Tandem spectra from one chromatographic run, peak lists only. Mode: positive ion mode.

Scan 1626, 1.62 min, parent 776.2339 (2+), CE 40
157.4547 13
182.0338 13
184.0724 14
184.7483 13
191.0387 29
215.3176 50
215.3438 100
272.0651 19
284.1908 15
300.9755 23
416.4155 12
434.1190 20
443.1214 15
524.1453 38

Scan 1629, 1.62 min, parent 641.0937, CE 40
98.9762 29
158.9970 29
170.9978 61
201.0071 32
219.0182 33
219.9559 64
261.0282 38
279.0401 27
298.9781 26
300.9680 27
316.9879 65
359.0027 23
479.0393 100
641.0943 87

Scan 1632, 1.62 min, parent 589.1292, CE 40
110.9754 29
170.9965 56
182.9970 42
186.9689 28
198.9695 32
201.0075 38
219.0178 35
261.0279 50
277.0002 65
279.0387 28
300.9787 33
321.0515 43
423.0797 100
543.1216 44

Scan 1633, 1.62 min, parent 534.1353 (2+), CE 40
85.0290 100
97.0287 39
127.0392 75
145.0496 67
163.0604 27
213.5368 30
213.5761 25
279.0010 67
280.0025 60
280.9963 73
362.0974 35
362.5995 54
400.0450 36
401.0371 34

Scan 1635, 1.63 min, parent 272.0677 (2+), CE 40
57.0343 19
73.0291 17
85.0290 17
98.9758 22
158.9968 19
170.9967 20
182.0337 60
191.0390 100
200.0445 30
201.0073 17
219.0178 19
261.0288 16
263.0602 26
272.0650 88

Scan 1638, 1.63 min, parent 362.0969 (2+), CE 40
85.0290 33
97.0289 13
127.0391 20
158.9965 18
170.9965 14
182.0337 21
191.0390 41
200.0443 35
219.0178 14
261.0282 18
272.0655 40
281.0710 100
281.5727 19
362.0977 15

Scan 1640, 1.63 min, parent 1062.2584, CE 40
113.5000 25
131.5871 26
198.0102 28
217.5157 100
217.5422 87
268.4991 26
300.9570 41
396.0345 33

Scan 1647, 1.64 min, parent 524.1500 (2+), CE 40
85.0290 20
127.0392 18
136.0758 22
182.0337 53
182.0816 37
191.0391 63
261.0286 18
272.0655 72
353.0918 58
362.0972 35
434.1185 19
443.1236 100
443.6246 25
524.1502 36

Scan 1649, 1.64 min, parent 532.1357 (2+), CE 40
85.0290 97
97.0290 31
127.0392 79
145.0496 54
186.9694 40
198.9689 25
216.9792 25
234.9899 30
277.0007 100
278.0040 25
279.0017 61
307.0111 27
337.0211 32
397.0433 47

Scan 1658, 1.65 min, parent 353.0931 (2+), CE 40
57.0343 14
73.0290 13
85.0289 20
97.0288 14
127.0391 11
170.9967 14
182.0336 39
191.0390 41
201.0073 14
219.0180 13
263.0602 28
272.0653 91
272.5671 19
353.0914 100

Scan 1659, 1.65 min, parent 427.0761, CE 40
98.9758 71
110.9757 38
136.0618 24
158.9966 28
170.9966 44
182.9968 41
189.0068 22
201.0072 67
219.0176 38
243.0177 35
261.0282 100
279.0385 31
321.0493 52
427.0760 62

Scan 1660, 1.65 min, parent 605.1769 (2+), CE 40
97.0291 6
127.0395 7
161.0280 6
182.0340 27
191.0393 21
200.0446 8
219.0179 7
261.0289 6
263.0598 7
272.0656 25
300.9719 16
353.0920 100
353.5938 30
711.4067 7

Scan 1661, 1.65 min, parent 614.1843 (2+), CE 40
102.6028 18
163.8704 18
191.0402 16
200.0445 21
220.1758 100
272.0644 32
300.9633 35
362.0994 40
443.1231 53
648.2932 19
733.6598 22

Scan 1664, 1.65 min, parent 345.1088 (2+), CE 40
85.0290 81
97.0285 40
127.0393 51
145.0493 33
166.0498 34
174.0447 31
183.0507 40
184.0609 57
214.1637 51
214.1901 100
245.0512 58
255.0713 46
264.0761 61
264.5775 34

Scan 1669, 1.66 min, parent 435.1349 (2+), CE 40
85.0289 44
97.0290 21
127.0391 36
145.0494 18
155.0187 21
183.0503 17
185.0296 16
218.0354 19
245.0506 45
264.0768 100
264.5783 28
273.0813 19
305.0704 17
354.1072 20

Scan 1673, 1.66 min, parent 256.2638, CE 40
57.0341 3
57.0706 3
73.0291 4
85.0287 3
88.0763 5
97.0287 4
114.0550 4
124.0395 100
125.0429 5
133.0494 5
140.0683 17
155.0812 8
256.2635 51

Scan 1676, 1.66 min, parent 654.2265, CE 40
98.8653 37
109.9665 35
150.0583 64
241.7354 40
300.9460 100
300.9858 70

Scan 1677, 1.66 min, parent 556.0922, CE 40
142.9634 21
171.9661 38
183.9659 36
184.9751 28
201.9761 23
213.9769 23
273.9994 94
300.9424 33
300.9838 49
394.0414 100
536.9927 21
546.7805 22

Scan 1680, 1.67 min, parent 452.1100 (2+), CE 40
69.0343 29
85.0290 100
97.0291 27
127.0392 91
145.0498 61
176.9691 17
188.9696 23
218.9799 20
236.9909 25
277.0006 18
279.0010 85
281.0515 60
339.0218 26
399.0441 30

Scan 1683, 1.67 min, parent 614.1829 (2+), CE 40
145.0498 12
191.0406 16
195.5263 15
200.0439 13
230.5584 12
272.0653 31
273.2596 12
300.9713 100
362.0973 27
436.8201 11
443.1263 22
662.4379 13
709.1106 13
709.2349 26

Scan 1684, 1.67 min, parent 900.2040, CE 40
218.0694 100
228.2083 15
240.9391 16
269.0145 17
283.9183 14
300.9642 34
388.3828 14
488.7133 15
538.0080 17
572.8286 18
696.3542 16

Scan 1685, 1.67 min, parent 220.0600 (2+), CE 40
55.9352 48
71.9300 26
72.9378 41
89.9404 24
90.9482 35
107.9508 22
116.9636 26
143.9507 27
161.9611 43
174.1131 20
177.9566 23
187.9403 63
191.9718 100
205.9511 96

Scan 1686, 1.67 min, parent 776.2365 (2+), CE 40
184.0723 24
219.7592 100
227.5651 20
239.5464 21
259.8545 21
261.5627 21
300.9809 29
524.1476 53
1017.2646 26

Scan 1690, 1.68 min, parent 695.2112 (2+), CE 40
96.9302 10
142.8342 12
216.2057 100
248.1792 11
298.9808 12
300.9485 24
358.7648 14
425.0426 12
524.1517 16
976.9680 12

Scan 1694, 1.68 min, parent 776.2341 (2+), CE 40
110.3603 8
112.4093 8
184.0742 14
214.9477 30
214.9736 100
300.9557 27
391.4940 12
578.6971 11
808.6671 10
1482.4296 12

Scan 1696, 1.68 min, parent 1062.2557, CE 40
81.9159 33
300.9431 100
300.9856 82
709.8783 52

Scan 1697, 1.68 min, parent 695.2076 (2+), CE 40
133.1110 17
216.7510 100
216.7773 46
300.9771 27
368.8692 18
443.1214 23
898.6742 21

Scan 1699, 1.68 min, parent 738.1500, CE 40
53.9070 22
62.4899 23
85.8570 21
136.6983 23
221.5388 35
221.5598 64
221.5817 32
300.9695 100
395.9241 27

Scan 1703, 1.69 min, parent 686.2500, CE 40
62.9468 25
79.8923 25
84.0300 22
127.0386 29
136.0755 73
145.0491 54
165.0551 49
182.0821 100
265.0930 27
300.9704 56

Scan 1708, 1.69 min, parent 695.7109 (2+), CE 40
116.8716 5
213.5130 100
300.9736 23
380.6866 5
711.7392 5

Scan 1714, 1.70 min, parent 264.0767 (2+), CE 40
57.0342 6
69.0342 7
85.0290 16
97.0290 12
118.0865 20
119.0901 15
122.0715 100
127.0393 12
144.0479 27
155.0189 8
174.0452 13
183.0503 16
185.0301 9
245.0506 26

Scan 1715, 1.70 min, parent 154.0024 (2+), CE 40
55.9352 61
71.9300 42
72.9378 59
81.9999 32
89.9404 36
90.9482 100
95.0497 69
102.9482 50
105.0025 89
106.9439 38
108.9591 52
117.0025 30
123.0443 70
135.9454 65

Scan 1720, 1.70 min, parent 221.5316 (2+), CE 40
55.9351 4
58.0658 100
72.9377 7
74.0607 6
90.9481 5
104.1073 44
116.9636 17
130.9995 4
134.9740 7
148.0755 6
160.0755 6
189.9565 4
206.9583 8
215.6424 8

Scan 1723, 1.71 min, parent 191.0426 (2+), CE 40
56.9656 54
62.0609 29
90.9482 28
100.9915 27
110.9757 24
128.9861 24
130.9792 52
145.9666 35
148.0757 100
163.9771 28
174.0761 25
176.9981 64
177.9565 58
208.9971 24

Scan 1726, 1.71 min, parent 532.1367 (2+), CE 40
85.0289 70
97.0287 24
127.0391 64
145.0496 60
163.0602 28
186.9688 26
198.9690 33
219.3050 27
234.9913 24
277.0006 100
278.0027 23
279.0017 58
337.0230 33
397.0421 40

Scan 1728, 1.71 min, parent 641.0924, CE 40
98.9762 25
152.9865 16
170.9968 44
182.9978 39
201.0080 42
219.0187 27
261.0289 37
279.0392 29
298.9764 21
316.9857 52
321.0497 18
334.9975 33
479.0383 100
641.0985 77

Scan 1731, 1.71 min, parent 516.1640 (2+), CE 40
85.0289 71
97.0285 24
127.0392 67
145.0495 51
174.0455 20
214.9601 69
214.9857 19
245.0506 100
264.0770 75
300.9521 23
305.0715 50
354.1077 66
435.1324 28
527.1444 19

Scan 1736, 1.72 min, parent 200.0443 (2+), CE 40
55.9351 20
84.0449 26
85.0290 23
98.9758 30
110.9757 20
140.0468 31
141.0502 100
146.0234 22
156.0739 37
164.1069 30
170.9966 28
183.1130 30
189.0068 19
214.9909 39

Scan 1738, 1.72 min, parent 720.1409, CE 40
57.8678 7
61.1221 8
97.8349 8
103.6199 8
103.6752 8
138.9868 9
214.4735 100
214.4990 19
300.9701 30
313.4833 9

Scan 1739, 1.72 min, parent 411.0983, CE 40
143.0190 23
155.0193 22
161.0299 11
167.0196 16
173.0301 14
185.0295 34
245.0509 100
246.0529 13
249.0465 10
263.0624 9
275.0622 16
300.9744 11
365.0927 14
411.0967 10

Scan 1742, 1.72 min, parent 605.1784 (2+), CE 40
85.0287 5
127.0389 7
146.0224 5
182.0332 14
182.9965 5
191.0392 14
200.0451 8
201.0082 5
216.8309 38
263.0599 9
272.0647 19
300.9586 10
353.0920 100
353.5921 17

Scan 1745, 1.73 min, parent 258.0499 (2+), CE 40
85.0289 18
86.0969 12
97.0287 11
104.1073 100
119.0180 6
125.0000 19
127.0391 8
177.0234 13
184.0735 13
190.9865 8
191.0389 12
200.0443 9
213.5836 11
232.9969 12

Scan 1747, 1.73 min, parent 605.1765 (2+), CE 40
106.4114 10
150.2532 10
182.0341 16
182.9962 14
191.0391 33
214.1500 75
214.1766 66
272.0652 45
272.5699 10
286.2838 11
300.9544 38
353.0915 100
353.5930 22
470.5708 10

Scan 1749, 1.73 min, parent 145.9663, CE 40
54.5257 39
59.2290 40
62.4827 100
62.4861 41
72.3939 39
76.0590 39
82.7786 43
94.1358 43
94.6021 49
133.5937 50

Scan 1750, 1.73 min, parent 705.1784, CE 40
190.2341 50
300.9641 100
428.8826 54
644.5461 46
694.6773 52

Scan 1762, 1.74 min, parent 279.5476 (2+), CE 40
69.0342 39
85.0289 95
97.0288 51
127.0391 82
132.9582 24
145.0497 46
149.0234 51
198.9692 35
216.1238 26
234.9910 36
236.9906 58
262.1283 71
276.0038 24
277.0008 100

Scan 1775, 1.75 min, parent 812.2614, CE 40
88.9247 10
96.0976 11
215.9642 14
215.9896 100
300.9749 19
331.2292 11
410.3377 13
442.2142 11

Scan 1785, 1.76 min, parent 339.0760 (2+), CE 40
62.4059 10
85.0288 10
134.9585 10
176.9697 22
182.0339 10
188.9703 18
191.0390 22
214.6501 17
214.6760 41
236.9910 13
272.0652 100
272.5675 15
279.0016 28
280.0036 8

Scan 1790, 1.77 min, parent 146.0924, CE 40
55.1908 67
62.3861 100
72.0022 68
108.5863 71
112.4492 71
113.9822 70
137.4652 74

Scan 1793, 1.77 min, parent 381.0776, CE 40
72.9377 1
90.9481 1
131.9508 1
149.9608 1
158.9740 2
201.0161 2
219.0271 2
220.0019 3
220.0270 2
229.8434 1
261.0296 1
272.0624 2
300.9515 2
381.0797 100

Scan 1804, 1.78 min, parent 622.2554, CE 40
72.0811 100
85.0288 69
118.0863 86
127.0388 44
145.0493 42
187.8710 33
300.9552 57
469.0537 31
506.8834 37
510.2515 31

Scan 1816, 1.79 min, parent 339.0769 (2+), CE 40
62.3707 14
85.0286 16
134.9593 16
176.9700 33
182.0342 15
188.9705 35
217.5475 68
217.5731 16
218.9799 17
236.9903 14
272.0646 100
272.5662 20
279.0019 56
300.9521 16

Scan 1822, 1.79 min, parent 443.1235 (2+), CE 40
85.0289 8
127.0390 7
182.0334 19
191.0388 27
200.0443 12
214.0451 7
219.0177 7
261.0284 8
272.0651 100
272.5669 15
277.0007 8
281.0710 10
362.0966 28
443.1243 10

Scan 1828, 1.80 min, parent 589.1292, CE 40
98.9757 35
110.9754 25
158.9966 17
170.9959 28
182.9969 40
201.0066 50
219.0180 37
261.0281 74
276.9989 20
279.0385 31
300.9585 45
321.0482 60
423.0815 100
543.1247 34

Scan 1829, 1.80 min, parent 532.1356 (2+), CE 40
85.0288 40
97.0287 17
127.0390 43
145.0499 34
163.0611 16
198.9702 13
213.5321 100
234.9901 14
277.0009 53
279.0018 21
280.0525 15
307.0128 14
337.0230 19
397.0433 16

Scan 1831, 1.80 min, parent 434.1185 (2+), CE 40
85.0292 42
92.0500 20
97.0290 30
110.0603 64
127.0395 31
182.0333 38
191.0387 55
214.2581 43
221.5668 19
264.0765 53
272.0656 46
272.1135 53
353.0920 100
353.5940 27

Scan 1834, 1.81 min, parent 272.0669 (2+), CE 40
57.0343 15
73.0291 14
85.0290 16
97.0289 17
98.9758 21
158.9967 20
170.9964 17
182.0338 51
191.0390 84
200.0444 33
219.0181 16
261.0280 16
263.0603 17
272.0653 100

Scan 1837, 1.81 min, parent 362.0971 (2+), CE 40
69.0342 24
85.0289 70
97.0288 26
127.0391 51
145.0495 31
182.0333 23
191.0391 45
200.0441 35
216.4352 18
261.0284 21
272.0664 33
279.0011 26
281.0721 100
281.5731 24

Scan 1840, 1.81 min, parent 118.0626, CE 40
58.0657 56
59.0736 100
90.7404 38
103.3718 40

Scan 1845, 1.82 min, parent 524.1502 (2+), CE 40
85.0290 24
127.0391 24
182.0336 70
182.0812 25
191.0389 86
200.0445 33
216.2033 26
261.0286 22
272.0654 99
353.0916 100
362.0974 38
443.1236 91
443.6240 24
524.1500 32

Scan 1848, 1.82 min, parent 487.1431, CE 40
63.0830 14
65.0682 14
74.9423 13
106.0280 14
133.0447 14
145.0496 15
166.0347 15
213.2459 18
218.0720 100
220.0585 18
300.9608 23
310.1126 16
347.0985 20
387.1725 24

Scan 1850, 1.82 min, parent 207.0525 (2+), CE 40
85.0289 40
90.9482 44
98.9757 49
110.9756 35
146.0600 53
147.0437 59
161.0273 30
161.0595 31
164.0707 100
170.9964 34
175.0388 36
189.0541 33
189.1026 48
217.2872 30

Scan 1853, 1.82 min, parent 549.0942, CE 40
182.9774 80
194.9775 71
218.9773 27
224.9882 49
236.7730 26
236.9867 29
242.9988 28
266.9979 84
278.9952 30
300.9517 52
301.0127 27
327.0204 37
369.0296 100
387.0398 61

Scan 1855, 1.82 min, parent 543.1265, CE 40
98.9757 1
136.0615 2
170.9970 1
182.9969 2
201.0085 2
215.1764 9
261.0284 2
279.0405 2
300.9702 3
321.0495 3
363.0681 2
381.0790 13
423.0838 2
543.1322 100

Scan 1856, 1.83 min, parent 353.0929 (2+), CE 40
57.0343 14
85.0290 11
127.0392 10
170.9965 10
182.0338 39
182.9967 12
191.0390 32
201.0072 12
219.0181 12
261.0282 11
263.0602 33
272.0654 100
272.5676 19
353.0918 85

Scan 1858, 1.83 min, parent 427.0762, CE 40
98.9757 79
110.9756 49
136.0619 28
158.9966 28
170.9966 40
182.9965 42
201.0072 62
214.1822 45
219.0178 39
243.0178 34
261.0283 100
279.0388 32
321.0491 54
427.0757 58

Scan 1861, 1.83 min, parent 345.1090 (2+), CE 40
69.0340 24
85.0289 65
97.0289 37
127.0390 52
145.0496 26
174.0452 26
183.0507 22
213.4843 85
213.5105 25
245.0509 62
255.0719 35
264.0770 100
264.5784 34
300.9622 32

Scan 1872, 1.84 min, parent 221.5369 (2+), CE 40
58.0659 100
72.9376 4
74.0606 4
90.9483 4
104.1074 39
105.9350 4
148.0757 6
160.0763 8
161.9609 6
176.0714 4
176.1283 5
189.9563 3
207.9664 4
215.4030 10

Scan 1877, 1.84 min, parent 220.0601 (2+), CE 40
55.9352 32
58.0658 42
72.0815 34
84.0449 48
90.9481 32
98.9757 31
135.9461 38
174.0067 35
174.1128 52
177.9563 57
191.9717 41
192.0170 52
205.9510 38
214.1051 100

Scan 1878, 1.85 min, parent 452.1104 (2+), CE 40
69.0339 37
85.0290 91
97.0288 43
127.0391 100
145.0496 70
188.9699 27
279.0004 81
281.0510 84
282.0492 28
300.9439 38
300.9840 47
309.0114 33
339.0230 35
399.0464 29

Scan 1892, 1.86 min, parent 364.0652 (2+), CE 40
152.0567 40
185.0421 35
203.0527 100
300.9633 3

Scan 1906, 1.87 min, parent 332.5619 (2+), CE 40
85.0288 8
97.0289 25
108.0811 56
109.0283 6
123.0554 87
124.0393 20
134.0598 13
136.0620 91
152.0707 100
153.0738 8
170.0813 59
219.1071 18
314.1226 22
428.0349 19

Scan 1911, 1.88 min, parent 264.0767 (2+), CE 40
85.0290 9
97.0288 6
118.0864 100
119.0900 79
122.0714 83
127.0395 6
144.0478 25
146.0924 32
147.0965 26
155.0189 6
174.0450 8
183.0506 10
216.8066 5
245.0509 16

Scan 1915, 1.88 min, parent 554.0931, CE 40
69.0607 13
126.1320 15
133.1383 17
157.9672 20
173.9615 21
217.1344 100
300.9518 29
353.0466 14
415.1667 15

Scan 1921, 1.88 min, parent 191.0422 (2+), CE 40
90.9482 26
105.9351 20
114.9844 29
130.9791 72
144.9582 26
145.9666 46
148.0757 100
148.9898 24
149.9611 25
158.9741 24
162.9688 27
163.9768 31
176.9847 33
177.9566 70

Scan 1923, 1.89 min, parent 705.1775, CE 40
67.9560 9
68.0354 10
182.9965 20
201.0079 17
217.8024 54
279.0389 11
300.9578 21
321.0491 11
363.0698 17
381.0769 25
543.1295 23
637.9985 10
705.1861 100

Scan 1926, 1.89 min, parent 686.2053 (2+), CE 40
103.0366 17
182.0345 29
191.0400 25
218.4678 17
218.4916 29
218.5114 33
218.5341 20
272.0655 34
287.6756 16
300.9433 44
300.9923 27
353.0917 100
353.5920 18
631.2846 15

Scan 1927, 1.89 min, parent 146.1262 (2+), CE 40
58.3086 6
62.4282 9
71.1654 6
96.4213 6
213.8571 13
213.8815 100
256.3221 7

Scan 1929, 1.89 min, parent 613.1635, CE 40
83.0826 35
85.8934 38
194.1051 39
300.9606 100
341.9449 39

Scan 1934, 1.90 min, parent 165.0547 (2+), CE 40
56.9429 20
72.9378 20
74.9534 23
88.9689 21
90.9481 39
104.9636 100
105.9351 16
118.9428 17
119.0493 19
122.9740 27
123.0441 41
132.9583 21
147.0439 16
150.9691 25

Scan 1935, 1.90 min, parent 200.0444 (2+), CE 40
85.0289 20
96.0528 15
98.9758 22
110.9756 17
122.0966 19
124.0476 15
140.0467 31
141.0501 100
156.0738 35
164.1071 50
170.9966 23
182.1175 18
183.9129 19
189.0071 16

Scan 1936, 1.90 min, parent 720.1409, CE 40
57.0118 25
99.9500 26
122.9018 26
162.1907 31
239.0647 31
275.9940 76
300.9635 100
431.7013 35

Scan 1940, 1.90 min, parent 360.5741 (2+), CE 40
55.0186 10
69.0342 34
85.0290 100
97.0289 39
127.0391 97
145.0496 84
163.0599 19
198.9693 20
234.9900 16
277.0003 46
280.0517 13
307.0114 11
337.0218 13
397.0435 14

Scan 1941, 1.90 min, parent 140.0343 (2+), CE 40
51.0385 33
53.7306 35
60.8796 39
74.5087 40
100.8389 40
125.0237 99
128.3795 43
129.4349 45
143.0222 39
218.7897 87
218.8273 57
221.5462 100
221.5690 100

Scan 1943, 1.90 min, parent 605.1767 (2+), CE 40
98.7175 9
182.0345 25
191.0391 29
200.0443 16
215.8714 78
215.8964 14
244.3721 8
263.0612 8
272.0656 26
287.4799 9
300.9557 23
353.0918 100
353.5929 26
410.2360 10

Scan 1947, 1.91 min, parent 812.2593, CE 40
88.9986 12
112.1357 11
195.7780 12
216.2273 100
248.2914 13
261.0041 13
300.9717 38
301.2275 12
506.9211 14
665.7255 12

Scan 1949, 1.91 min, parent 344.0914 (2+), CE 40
69.0340 14
85.0290 35
127.0394 31
136.0757 13
145.0501 12
165.0546 12
174.0458 13
182.0813 31
245.0509 40
264.0767 67
269.0592 13
300.9699 34
326.0815 24
344.0917 100

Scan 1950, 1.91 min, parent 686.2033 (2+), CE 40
97.6208 9
113.4296 10
122.2303 9
172.6252 9
191.0378 9
205.2105 10
216.2979 100
257.3531 9
272.0648 11
300.9445 16
300.9789 15
353.0896 27
970.9399 11

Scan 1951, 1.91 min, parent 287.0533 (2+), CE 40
69.0340 19
81.0339 18
85.0287 32
97.0282 13
98.9759 14
110.0714 20
127.0393 16
161.9622 15
197.0203 15
206.0259 43
216.5069 81
287.0521 100
291.0022 23
300.9681 20

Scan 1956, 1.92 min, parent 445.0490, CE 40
134.9584 9
160.9744 11
172.9750 9
176.9694 9
188.9698 16
200.9699 16
214.8568 55
218.9807 14
236.9905 25
279.0008 100
291.0009 10
300.9643 14
309.0126 18
399.0425 20

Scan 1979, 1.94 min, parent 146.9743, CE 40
62.3449 100
95.6589 61
96.0932 64
119.0488 87

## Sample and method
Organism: Triticum aestivum
Mass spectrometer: Thermo Q Exactive HF-X Orbitrap
Material: grain
Strain: Zhoumai 22
Method: positive polarity, C18
Extract: 80% methanol
This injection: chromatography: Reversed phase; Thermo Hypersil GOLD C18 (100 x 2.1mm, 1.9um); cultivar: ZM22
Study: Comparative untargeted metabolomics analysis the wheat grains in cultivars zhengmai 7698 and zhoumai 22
